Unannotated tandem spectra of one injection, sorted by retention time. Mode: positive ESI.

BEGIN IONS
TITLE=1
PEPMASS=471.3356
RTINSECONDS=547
118.0856 61
175.1438 47
200.9431 75
247.0568 72
421.2185 44
468.5410 182
469.0001 58
469.0885 63
469.2946 102
471.3311 999
END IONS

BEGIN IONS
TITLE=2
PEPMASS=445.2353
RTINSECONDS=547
80.9476 218
161.0832 260
291.3033 218
341.1923 218
359.0396 310
400.2327 204
400.7257 204
405.2774 281
429.0966 239
443.3387 999
END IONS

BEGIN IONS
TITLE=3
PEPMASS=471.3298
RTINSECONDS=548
168.9655 63
303.8167 68
311.1462 65
351.0447 68
412.8336 65
424.3991 63
453.3125 83
468.5418 296
469.5449 68
471.3248 999
END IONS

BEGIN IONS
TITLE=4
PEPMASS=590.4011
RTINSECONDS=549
117.0916 104
146.1122 49
228.8148 54
302.1980 49
310.3232 63
383.7458 54
587.5483 999
588.3920 55
588.5596 508
590.4030 180
END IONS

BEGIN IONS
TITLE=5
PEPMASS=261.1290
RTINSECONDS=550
107.0603 64
138.1037 49
189.0885 69
218.0113 82
241.2613 49
245.1531 66
256.8985 54
261.1293 999
END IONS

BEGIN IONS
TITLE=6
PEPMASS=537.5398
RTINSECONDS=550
81.0670 107
145.0872 137
221.1237 78
254.2539 80
265.0119 75
282.2788 999
283.2834 367
284.8249 72
535.3347 110
537.5337 557
END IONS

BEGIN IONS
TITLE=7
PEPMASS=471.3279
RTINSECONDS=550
121.1024 72
135.0823 82
233.1566 64
251.0590 66
258.2502 77
380.8304 97
423.3205 64
429.1643 64
468.5513 148
471.3299 999
END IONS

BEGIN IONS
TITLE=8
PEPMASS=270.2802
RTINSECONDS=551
158.1538 89
233.1900 73
247.8727 122
251.1023 89
252.1928 102
270.2816 999
END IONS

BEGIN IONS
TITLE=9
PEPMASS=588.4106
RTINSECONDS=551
87.0545 999
123.1145 508
157.1044 596
215.1736 543
228.1454 771
475.1740 526
506.3286 543
557.9528 543
585.4368 648
585.4689 561
END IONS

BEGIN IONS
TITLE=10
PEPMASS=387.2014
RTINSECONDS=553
123.0862 124
149.0741 111
193.1537 98
211.2064 127
216.0975 101
283.1577 111
341.1931 277
368.9808 104
385.2602 241
387.1984 999
END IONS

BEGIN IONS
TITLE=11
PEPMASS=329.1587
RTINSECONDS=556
93.0697 85
96.0430 79
140.0436 82
174.9944 44
184.1694 93
207.0508 90
310.3118 88
329.1576 999
END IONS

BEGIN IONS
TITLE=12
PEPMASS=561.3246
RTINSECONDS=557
87.0453 105
282.2790 573
299.2993 117
310.3141 579
327.3431 238
431.3520 82
505.1975 85
559.3829 992
559.5224 403
561.3206 999
END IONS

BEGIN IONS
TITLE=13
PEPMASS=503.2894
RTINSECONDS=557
179.0660 82
185.1629 82
238.1464 74
292.2080 77
334.3134 77
377.1294 77
457.2803 215
501.3348 119
501.3840 101
503.2833 999
END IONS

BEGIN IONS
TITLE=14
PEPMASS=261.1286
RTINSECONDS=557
189.0923 73
193.0801 63
201.8664 55
208.8874 48
219.0789 95
220.9641 73
261.1289 999
END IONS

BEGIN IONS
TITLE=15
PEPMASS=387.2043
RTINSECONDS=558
80.9448 77
100.0730 42
115.0782 45
133.0471 45
339.3459 72
341.1929 141
342.1895 28
385.2261 77
385.2554 154
387.1987 999
END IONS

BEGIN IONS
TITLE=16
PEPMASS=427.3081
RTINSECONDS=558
180.9013 68
208.8850 68
221.2267 75
227.0141 65
239.1266 56
285.8118 79
301.2213 86
383.2394 68
425.4616 114
427.3022 999
END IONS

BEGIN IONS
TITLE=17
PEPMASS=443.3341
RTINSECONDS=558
87.0455 113
209.9681 76
225.0474 98
225.0917 73
302.8169 104
324.1049 107
341.1946 82
385.8486 73
417.9487 95
443.3345 999
END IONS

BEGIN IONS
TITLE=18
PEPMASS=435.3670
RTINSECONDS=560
98.9835 999
100.9882 80
138.0564 105
157.1213 83
190.9055 99
227.2089 74
257.1929 69
267.1821 80
295.0409 69
319.1930 94
END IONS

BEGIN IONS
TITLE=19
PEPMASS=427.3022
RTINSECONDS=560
99.0814 55
144.1123 46
184.1334 55
207.1056 75
209.1097 54
259.1040 63
277.0784 63
326.1640 61
425.2101 69
427.3078 999
END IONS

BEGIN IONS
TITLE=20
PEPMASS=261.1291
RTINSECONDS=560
204.1424 77
206.8618 117
231.0222 191
245.1359 61
247.0538 61
261.1311 999
END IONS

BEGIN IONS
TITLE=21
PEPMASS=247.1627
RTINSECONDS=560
80.9525 75
98.9856 75
124.0873 999
148.0828 162
165.1152 75
166.1151 75
170.0946 65
207.1376 116
230.1388 106
247.1629 65
END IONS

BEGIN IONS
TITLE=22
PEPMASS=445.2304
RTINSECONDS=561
107.9668 159
109.0367 154
207.0302 132
243.0661 118
329.1147 127
341.1850 141
359.0266 118
443.2539 136
443.3017 459
443.3351 999
END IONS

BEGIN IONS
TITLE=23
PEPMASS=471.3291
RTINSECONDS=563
119.0877 62
193.0843 78
194.9873 57
236.0367 76
291.7066 69
304.9915 80
308.8251 69
319.1452 85
468.5432 137
471.3276 999
END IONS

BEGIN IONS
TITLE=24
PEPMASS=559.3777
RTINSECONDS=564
87.0434 204
190.9043 132
227.0458 166
232.0703 113
290.8277 116
515.3256 141
530.1661 110
557.3361 144
557.3754 116
559.3791 999
END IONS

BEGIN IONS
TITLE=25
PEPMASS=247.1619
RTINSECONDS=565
80.9476 58
107.9559 50
123.9363 98
124.0332 65
124.0861 999
125.0921 58
140.0085 58
165.1066 136
207.1478 58
247.1652 277
END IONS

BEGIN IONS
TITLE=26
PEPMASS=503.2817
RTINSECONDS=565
178.1661 68
185.0357 68
191.9029 149
239.9911 59
280.9755 70
284.2932 61
359.2130 64
359.4066 70
457.2825 160
503.2860 999
END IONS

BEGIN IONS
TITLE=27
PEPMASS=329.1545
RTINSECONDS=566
88.0734 47
159.1158 81
162.9091 52
185.8716 73
229.0850 52
248.8678 71
293.2105 71
327.2170 102
327.2588 52
329.1547 999
END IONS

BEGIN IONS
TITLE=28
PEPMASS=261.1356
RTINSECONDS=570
200.0081 55
238.0080 102
243.1345 63
261.1320 999
END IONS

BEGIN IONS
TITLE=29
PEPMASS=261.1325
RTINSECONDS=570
120.0537 86
148.0889 91
178.1193 48
184.8894 51
231.0301 78
261.1289 999
END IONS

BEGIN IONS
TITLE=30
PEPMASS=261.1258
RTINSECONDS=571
159.1041 999
189.0905 785
201.0918 821
232.0297 642
END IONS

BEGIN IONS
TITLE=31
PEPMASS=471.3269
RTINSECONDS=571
177.1617 47
188.1033 38
190.9005 51
289.1477 70
354.8102 49
369.1555 40
468.5357 213
469.2928 66
469.3530 111
471.3299 999
END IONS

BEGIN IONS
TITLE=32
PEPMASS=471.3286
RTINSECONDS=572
123.0844 85
134.0863 59
141.1474 45
284.8136 53
409.2213 59
413.2260 45
451.3602 47
468.5366 124
469.2461 57
471.3268 999
END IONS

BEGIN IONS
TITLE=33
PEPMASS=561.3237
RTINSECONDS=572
262.8282 74
282.2781 337
299.3163 88
327.3386 93
390.1117 70
397.0837 81
424.2792 74
559.3822 667
559.5141 543
561.3246 999
END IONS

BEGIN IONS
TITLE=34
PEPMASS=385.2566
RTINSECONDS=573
132.0452 200
149.1299 96
190.9008 104
193.8204 129
338.3365 229
341.2090 208
342.2159 133
383.2460 200
383.2848 999
385.2537 495
END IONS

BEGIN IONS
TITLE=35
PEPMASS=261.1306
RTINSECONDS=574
121.0772 68
239.1145 68
240.1870 74
246.0514 44
261.1293 999
END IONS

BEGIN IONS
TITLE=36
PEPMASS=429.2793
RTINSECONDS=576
315.1169 61
368.2066 56
386.9767 56
393.3605 58
424.8393 53
425.9629 51
427.2651 215
427.3080 999
427.3723 66
429.2756 599
END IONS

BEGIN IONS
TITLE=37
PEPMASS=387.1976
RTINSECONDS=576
149.1291 57
172.1130 57
223.2424 55
341.1938 222
342.2015 66
345.2140 60
371.1810 71
385.2550 359
385.2892 167
387.2023 999
END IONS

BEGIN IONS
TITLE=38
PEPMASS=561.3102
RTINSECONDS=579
88.1122 64
247.1694 64
282.2782 213
310.3106 193
373.2101 66
457.2712 91
515.3317 81
515.9081 60
559.3824 999
559.5172 495
END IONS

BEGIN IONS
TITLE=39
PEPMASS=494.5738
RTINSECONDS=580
144.9810 428
158.9593 414
215.1406 528
232.0111 428
233.1395 428
285.8225 700
311.1805 443
315.1884 485
401.2086 428
492.5358 999
END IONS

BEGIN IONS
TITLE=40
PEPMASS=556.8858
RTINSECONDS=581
87.0437 999
99.1153 642
203.1264 856
248.1583 571
328.2589 660
371.0905 589
372.1023 767
391.2196 660
509.6916 571
554.6160 696
END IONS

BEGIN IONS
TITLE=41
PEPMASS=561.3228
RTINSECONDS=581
101.0971 79
225.0756 65
281.3024 101
310.3063 95
515.3154 175
516.3177 74
558.3620 67
559.3799 833
559.5165 646
561.3262 999
END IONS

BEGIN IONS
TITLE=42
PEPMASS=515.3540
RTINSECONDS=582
85.1001 68
168.9269 90
190.8996 68
244.0588 59
288.8370 64
494.5114 55
512.3970 96
512.5111 116
513.3581 66
515.3561 999
END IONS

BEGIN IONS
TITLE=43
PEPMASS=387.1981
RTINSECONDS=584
82.9448 46
115.1317 39
214.0554 45
339.2389 42
339.3473 46
341.1923 160
343.2010 52
385.2559 148
385.2971 73
387.1981 999
END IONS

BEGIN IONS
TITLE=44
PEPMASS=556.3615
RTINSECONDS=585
87.0429 530
157.1219 268
184.8885 318
553.2957 480
553.3525 486
553.8332 246
554.3414 318
554.3736 385
554.4210 999
556.3694 642
END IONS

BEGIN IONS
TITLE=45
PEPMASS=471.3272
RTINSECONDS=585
154.0843 81
233.0358 81
246.0966 112
252.8857 81
407.3502 99
468.5294 159
469.2014 81
469.3163 107
469.5451 143
471.3309 999
END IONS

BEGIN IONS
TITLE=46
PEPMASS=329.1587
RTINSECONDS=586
90.9785 999
152.0516 274
158.9624 714
184.8849 274
251.1969 369
281.8966 333
283.1472 511
284.1799 285
290.8232 345
327.2157 523
END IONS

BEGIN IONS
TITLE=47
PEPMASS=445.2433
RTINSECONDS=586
80.9477 53
107.9664 88
133.0867 55
184.9835 43
309.1274 47
357.1827 51
400.2343 41
443.3049 202
443.3299 231
445.2412 999
END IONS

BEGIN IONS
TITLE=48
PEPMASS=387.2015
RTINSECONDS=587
142.0188 40
174.9837 39
185.0804 49
186.1955 50
199.1463 44
236.9654 50
296.3359 53
341.1895 39
385.2579 225
387.1985 999
END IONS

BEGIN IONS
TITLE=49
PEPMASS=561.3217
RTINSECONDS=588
140.0453 48
225.8940 54
282.2792 81
322.9698 62
388.8742 54
395.1095 51
517.3210 49
559.3809 701
559.5153 297
561.3253 999
END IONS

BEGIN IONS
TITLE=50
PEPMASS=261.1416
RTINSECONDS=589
90.9768 724
91.9800 758
115.9618 724
135.0746 827
225.1828 999
238.8820 827
243.1244 758
254.8930 551
END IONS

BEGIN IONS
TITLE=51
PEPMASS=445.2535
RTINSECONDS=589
80.9492 183
90.9771 177
107.9664 177
133.0829 183
210.0535 183
277.9095 143
360.0363 166
399.2326 502
437.7601 148
443.3318 999
END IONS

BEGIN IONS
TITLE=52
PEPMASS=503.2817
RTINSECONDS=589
82.9450 161
83.0866 88
193.0420 93
213.1675 93
300.9993 79
335.2575 111
457.2809 85
500.4855 79
501.3212 146
503.2792 999
END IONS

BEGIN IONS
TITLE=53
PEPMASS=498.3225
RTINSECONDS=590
87.0427 136
145.0608 121
145.1035 90
203.1268 235
495.5031 102
495.5687 999
495.8278 99
496.3268 145
496.4639 102
496.5870 213
END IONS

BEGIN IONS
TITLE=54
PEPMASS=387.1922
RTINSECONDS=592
80.9488 133
97.0636 157
216.9189 143
239.1633 119
267.0631 119
269.0012 162
300.8063 95
341.1953 676
385.2577 999
385.2951 328
END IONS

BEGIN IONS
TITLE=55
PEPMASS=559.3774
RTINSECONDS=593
80.9478 133
87.0427 329
89.0634 97
208.9579 97
284.8135 110
515.3234 217
556.3700 133
556.4258 115
557.3727 189
559.3808 999
END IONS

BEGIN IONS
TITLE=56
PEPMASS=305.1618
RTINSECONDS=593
227.1045 46
236.8226 46
244.1766 67
247.1287 51
279.1000 55
303.1108 53
303.1406 120
305.1574 999
END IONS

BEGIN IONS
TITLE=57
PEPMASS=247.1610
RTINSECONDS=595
80.9469 73
124.0872 999
125.0893 144
165.1118 42
189.0130 31
230.1329 38
230.1683 38
247.1644 239
END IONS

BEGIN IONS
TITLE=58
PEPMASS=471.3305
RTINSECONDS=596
190.8952 50
233.0680 50
284.9518 54
423.3323 54
468.3614 56
468.5406 99
468.9869 79
469.1926 52
469.2697 103
471.3324 999
END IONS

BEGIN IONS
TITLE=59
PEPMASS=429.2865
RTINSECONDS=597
90.9750 195
154.1066 46
222.9333 43
239.1791 45
268.8162 45
291.2596 53
426.3262 51
427.2368 73
427.2998 999
429.2811 403
END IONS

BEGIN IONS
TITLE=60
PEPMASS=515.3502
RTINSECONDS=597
87.0386 69
188.8969 52
190.8992 64
261.1295 60
359.2034 73
385.2330 69
494.4407 79
500.3643 79
513.4984 56
515.3542 999
END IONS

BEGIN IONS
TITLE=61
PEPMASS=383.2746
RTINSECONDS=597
80.9463 90
154.9858 101
203.1323 68
216.9182 79
337.8489 101
339.3426 96
350.1974 70
381.1989 107
381.2706 82
383.2793 999
END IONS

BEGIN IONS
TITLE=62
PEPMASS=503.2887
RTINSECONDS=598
82.9481 63
87.0462 48
186.9656 56
279.2017 58
357.1920 55
457.2709 66
500.3607 50
501.3459 72
501.4029 64
503.2812 999
END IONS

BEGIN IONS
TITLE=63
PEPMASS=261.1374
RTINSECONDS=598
90.9595 934
90.9773 999
198.8638 773
199.0729 644
END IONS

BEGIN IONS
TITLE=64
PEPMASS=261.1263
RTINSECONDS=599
164.1084 999
167.1045 705
206.1126 675
246.0494 734
END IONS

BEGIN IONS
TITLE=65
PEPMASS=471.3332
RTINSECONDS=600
80.9500 613
119.0575 749
197.1262 613
200.8859 635
237.0045 817
468.3135 704
468.5364 999
469.1516 727
469.2928 681
469.3632 749
END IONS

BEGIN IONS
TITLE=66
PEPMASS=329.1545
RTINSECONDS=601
118.9693 578
159.9647 631
241.1905 999
243.0844 631
256.1369 552
270.0833 867
281.8926 710
283.1526 762
327.1383 788
327.3754 999
END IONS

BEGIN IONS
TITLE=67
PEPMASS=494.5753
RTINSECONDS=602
109.0966 72
158.9629 136
184.8885 47
203.1268 44
235.0166 50
263.1755 41
326.8737 63
427.7972 44
492.5539 71
494.5680 999
END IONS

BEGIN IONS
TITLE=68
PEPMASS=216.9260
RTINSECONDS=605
80.9481 999
90.9774 556
111.0802 291
194.9205 278
203.1312 405
END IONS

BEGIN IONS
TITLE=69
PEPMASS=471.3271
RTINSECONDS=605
98.0722 70
135.0098 55
232.9841 66
241.0089 66
306.9803 57
408.2337 49
468.4078 51
468.5389 97
469.5456 81
471.3293 999
END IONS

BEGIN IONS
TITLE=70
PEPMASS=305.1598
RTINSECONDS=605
80.9458 99
114.0628 78
170.0285 130
185.8870 75
247.2476 78
257.1259 102
258.8586 126
303.1421 99
303.2345 89
305.1557 999
END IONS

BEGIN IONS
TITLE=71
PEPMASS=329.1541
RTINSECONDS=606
90.9773 126
107.9678 90
133.0857 78
158.9728 87
163.0090 102
193.9762 75
286.9983 78
293.2220 68
327.2082 119
329.1577 999
END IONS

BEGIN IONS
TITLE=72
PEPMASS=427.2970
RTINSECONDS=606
90.9801 999
135.1185 529
177.0952 647
190.8962 549
216.9268 412
239.1459 647
290.1807 549
367.1685 431
381.3107 451
425.1967 470
END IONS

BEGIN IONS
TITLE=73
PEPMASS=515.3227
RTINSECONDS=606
175.9458 529
188.9136 646
190.8954 588
318.1048 666
376.9435 686
439.8779 607
450.0355 490
451.2285 490
453.1647 568
512.2470 999
END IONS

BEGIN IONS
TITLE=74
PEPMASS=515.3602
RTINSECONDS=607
90.9767 69
163.9622 60
181.9509 85
190.9052 98
240.9786 67
288.8349 53
446.9722 54
469.3116 54
512.3814 62
515.3542 999
END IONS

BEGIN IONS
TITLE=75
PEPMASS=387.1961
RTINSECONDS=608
80.9492 138
115.0745 63
189.9823 59
217.1317 108
304.9796 66
341.1869 113
342.1934 63
385.2577 506
385.2940 206
387.2011 999
END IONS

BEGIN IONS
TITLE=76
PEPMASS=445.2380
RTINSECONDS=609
75.0446 36
107.9217 35
162.9920 42
277.9657 36
388.1578 41
398.9531 47
404.9793 36
443.2622 57
443.2991 261
445.2400 999
END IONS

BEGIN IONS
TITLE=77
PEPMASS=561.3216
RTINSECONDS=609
225.0249 105
310.3097 94
325.8465 86
338.1361 76
411.2750 92
515.3146 209
559.2681 76
559.3795 705
559.5150 734
561.3251 999
END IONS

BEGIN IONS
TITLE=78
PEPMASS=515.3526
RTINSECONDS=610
184.8871 66
304.9788 55
344.0944 83
422.8298 53
444.8547 68
449.2363 60
513.3513 68
513.3864 51
513.4203 58
515.3578 999
END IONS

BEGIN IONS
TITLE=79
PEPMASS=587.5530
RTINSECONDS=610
175.0186 843
194.0862 843
252.1627 843
261.1240 999
310.9812 936
504.8683 936
567.5483 843
585.4235 936
585.5438 843
585.9041 968
END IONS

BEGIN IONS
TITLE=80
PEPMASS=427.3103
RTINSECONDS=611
90.9773 999
124.1220 299
132.9926 290
154.0266 290
190.8951 367
231.0648 248
258.8909 401
289.2196 213
369.2151 273
425.2830 307
END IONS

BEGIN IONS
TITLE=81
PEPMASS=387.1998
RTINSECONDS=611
80.9505 44
133.0839 48
167.0731 42
180.8420 51
216.9208 70
218.9173 40
220.9519 60
341.1871 75
385.2613 376
387.2000 999
END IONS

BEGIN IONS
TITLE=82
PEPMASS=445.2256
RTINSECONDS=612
107.9712 504
190.9729 336
240.9880 271
255.2327 289
306.0296 280
309.0062 271
373.1560 271
399.2449 793
443.2953 999
443.3326 934
END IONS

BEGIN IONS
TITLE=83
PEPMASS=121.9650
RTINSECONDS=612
121.9671 999
122.0961 328
END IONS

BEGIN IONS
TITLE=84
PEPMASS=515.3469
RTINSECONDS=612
87.0449 36
133.9780 44
177.1126 44
190.9026 39
218.9301 49
280.9355 43
347.3201 49
445.1637 49
469.3167 44
515.3536 999
END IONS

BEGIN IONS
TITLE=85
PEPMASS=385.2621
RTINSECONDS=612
80.9479 211
106.9675 175
181.1208 226
216.9172 299
238.0396 160
284.1552 204
337.4009 219
337.9780 190
339.1620 160
383.2785 999
END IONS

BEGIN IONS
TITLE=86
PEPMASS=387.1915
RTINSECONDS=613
80.9467 198
90.9734 297
134.0176 221
191.0257 191
199.0710 244
225.0757 206
341.2031 198
371.2262 419
385.2547 999
385.2954 236
END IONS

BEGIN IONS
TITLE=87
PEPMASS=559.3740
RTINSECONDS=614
87.0408 168
90.9779 76
157.0372 91
175.1375 70
203.1345 81
515.3242 151
516.3225 93
556.3664 83
556.4298 91
559.3759 999
END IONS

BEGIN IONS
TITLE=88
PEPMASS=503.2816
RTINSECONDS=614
90.9762 55
101.0609 69
133.0809 63
145.0927 63
216.9185 103
432.2942 78
457.2679 92
458.3025 73
501.3293 94
503.2804 999
END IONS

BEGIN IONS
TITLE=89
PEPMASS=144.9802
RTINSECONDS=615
111.0791 22
121.9656 999
123.9646 36
124.0983 29
131.9622 116
144.9819 251
END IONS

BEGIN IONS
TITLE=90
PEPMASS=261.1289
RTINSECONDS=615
90.9762 94
147.9104 22
189.0894 44
199.1796 39
205.1200 56
228.8936 23
234.0098 23
261.1312 999
END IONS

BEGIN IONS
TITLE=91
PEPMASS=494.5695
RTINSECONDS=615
90.9753 66
158.9639 145
206.0901 51
224.8992 38
424.2500 37
437.2050 42
492.0570 43
492.2216 37
492.5305 76
494.5660 999
END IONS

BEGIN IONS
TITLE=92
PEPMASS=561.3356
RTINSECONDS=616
158.9638 96
226.9524 56
242.2811 44
282.2758 112
284.2947 56
309.3271 55
433.0129 63
559.3172 58
559.3830 999
559.5187 359
END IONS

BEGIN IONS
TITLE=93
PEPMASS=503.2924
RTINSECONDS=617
140.9741 825
162.0449 536
210.9909 434
319.1334 362
400.2384 391
436.2144 391
445.3584 506
457.2876 999
501.2937 593
501.3360 695
END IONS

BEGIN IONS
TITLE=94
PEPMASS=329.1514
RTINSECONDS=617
93.0713 76
146.0942 111
158.9612 73
243.9475 111
263.8934 84
286.9822 68
326.9139 60
327.1551 114
327.3773 65
329.1551 999
END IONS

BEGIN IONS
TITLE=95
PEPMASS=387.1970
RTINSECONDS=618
80.9477 46
82.0612 48
115.9515 51
319.9994 48
341.1920 75
371.2253 62
384.7093 54
385.2609 203
385.2925 82
387.1999 999
END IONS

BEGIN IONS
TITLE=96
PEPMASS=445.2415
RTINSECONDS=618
80.9467 38
90.9751 51
313.0461 66
341.2162 99
399.2347 133
406.9556 80
407.0092 42
442.9898 53
443.3127 220
445.2460 999
END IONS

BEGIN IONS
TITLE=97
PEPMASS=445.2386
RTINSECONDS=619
158.9560 70
341.1900 111
373.1940 70
399.2342 105
407.1163 59
410.0293 70
443.0247 53
443.2922 316
443.3320 189
445.2430 999
END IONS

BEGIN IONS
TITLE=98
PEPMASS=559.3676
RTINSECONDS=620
87.0429 999
145.0944 156
188.9788 177
343.7790 161
443.0148 172
457.2787 344
515.3210 381
556.3636 258
556.5267 183
557.3663 419
END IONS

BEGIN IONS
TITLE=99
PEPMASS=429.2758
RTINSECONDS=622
80.9487 136
90.9756 85
142.8961 76
156.1400 105
190.8988 59
191.0709 68
268.9366 59
427.2350 108
427.3036 999
429.2814 648
END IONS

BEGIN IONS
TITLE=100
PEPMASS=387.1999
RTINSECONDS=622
80.9496 36
121.0452 49
136.0751 49
188.9250 40
201.0041 46
218.9171 58
341.1513 40
341.1970 99
385.2566 255
387.1992 999
END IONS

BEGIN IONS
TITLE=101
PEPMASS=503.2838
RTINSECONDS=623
201.1651 66
457.2834 122
458.2936 73
462.9443 98
463.2622 73
480.9619 81
501.2221 56
501.3374 88
501.3824 59
503.2844 999
END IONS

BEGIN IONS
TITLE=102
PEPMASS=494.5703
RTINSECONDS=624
82.9480 27
83.0096 35
109.1009 27
133.1067 36
160.9770 22
180.9563 30
282.8109 25
283.2664 30
492.6028 25
494.5661 999
END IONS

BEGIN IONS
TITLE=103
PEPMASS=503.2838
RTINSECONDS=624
115.9642 68
250.8770 66
318.9979 68
392.9592 68
399.2364 115
437.1887 92
457.2678 98
458.2885 87
464.9618 117
503.2834 999
END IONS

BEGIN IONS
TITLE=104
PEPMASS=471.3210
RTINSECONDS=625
107.9695 455
133.0926 316
237.0353 405
355.0847 468
426.3251 392
452.3486 342
467.5298 316
468.5409 999
469.3208 671
469.4087 291
END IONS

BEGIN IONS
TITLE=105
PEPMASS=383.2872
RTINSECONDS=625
87.0426 999
95.0871 378
145.0872 530
203.1241 378
232.9845 620
262.1662 394
278.2235 348
315.2044 333
381.2242 318
381.3405 620
END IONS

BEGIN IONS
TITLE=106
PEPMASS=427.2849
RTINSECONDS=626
90.9757 999
188.9503 350
201.0747 262
226.9139 275
261.0744 350
287.0564 337
293.0439 262
312.9966 287
356.9716 387
424.9906 450
END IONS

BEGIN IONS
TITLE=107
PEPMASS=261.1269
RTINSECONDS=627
115.9679 75
120.9852 50
127.1103 55
202.0477 65
204.0574 47
220.8594 55
243.2124 85
256.8905 62
261.1300 999
END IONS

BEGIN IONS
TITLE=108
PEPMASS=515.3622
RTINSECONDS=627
206.0604 763
345.8944 736
390.7635 947
411.2785 658
440.1118 710
467.2513 841
476.7987 789
509.0686 658
512.3865 684
513.3804 999
END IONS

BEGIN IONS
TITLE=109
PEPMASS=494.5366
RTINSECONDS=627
90.9735 584
158.9357 603
326.8715 641
405.2008 791
414.9785 697
436.2671 622
449.2078 885
454.9757 565
489.7850 603
492.5560 999
END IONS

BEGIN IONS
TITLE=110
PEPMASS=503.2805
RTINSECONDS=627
177.0989 94
232.9785 97
298.9755 87
314.1802 87
349.0197 103
353.2274 120
400.2441 91
457.2812 317
501.3373 527
503.2788 999
END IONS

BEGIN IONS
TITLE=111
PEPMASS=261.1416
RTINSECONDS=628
133.9752 555
147.0819 999
198.1828 638
216.0179 610
230.8616 610
231.0299 666
END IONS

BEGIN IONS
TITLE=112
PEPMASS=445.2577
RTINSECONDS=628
107.9665 226
217.0981 273
241.0070 265
260.8761 226
319.0042 414
375.7444 304
399.2484 429
422.9920 289
443.3034 999
443.3478 811
END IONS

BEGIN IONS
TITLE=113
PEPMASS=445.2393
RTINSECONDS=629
158.9692 57
183.0442 57
225.1242 63
306.8955 71
313.1063 61
352.0281 63
399.2421 73
443.2922 160
443.3298 170
445.2413 999
END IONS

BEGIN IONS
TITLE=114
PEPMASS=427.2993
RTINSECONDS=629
90.9758 999
132.9935 789
167.0008 604
189.1084 511
198.1017 581
226.9514 464
252.8791 557
409.9918 743
424.2805 697
424.3373 697
END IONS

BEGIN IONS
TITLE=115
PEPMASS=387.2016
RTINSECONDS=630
159.0050 63
169.0245 38
329.1633 72
341.1961 179
342.1797 38
371.2319 90
381.9797 40
385.2586 562
385.3092 99
387.2004 999
END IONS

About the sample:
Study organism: Homo sapiens
Mass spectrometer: maXis
Preparation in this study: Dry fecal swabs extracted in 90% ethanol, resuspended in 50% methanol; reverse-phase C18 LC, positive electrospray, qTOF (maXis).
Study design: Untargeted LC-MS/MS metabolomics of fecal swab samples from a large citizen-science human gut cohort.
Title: AmericanGut3K dataset
MassIVE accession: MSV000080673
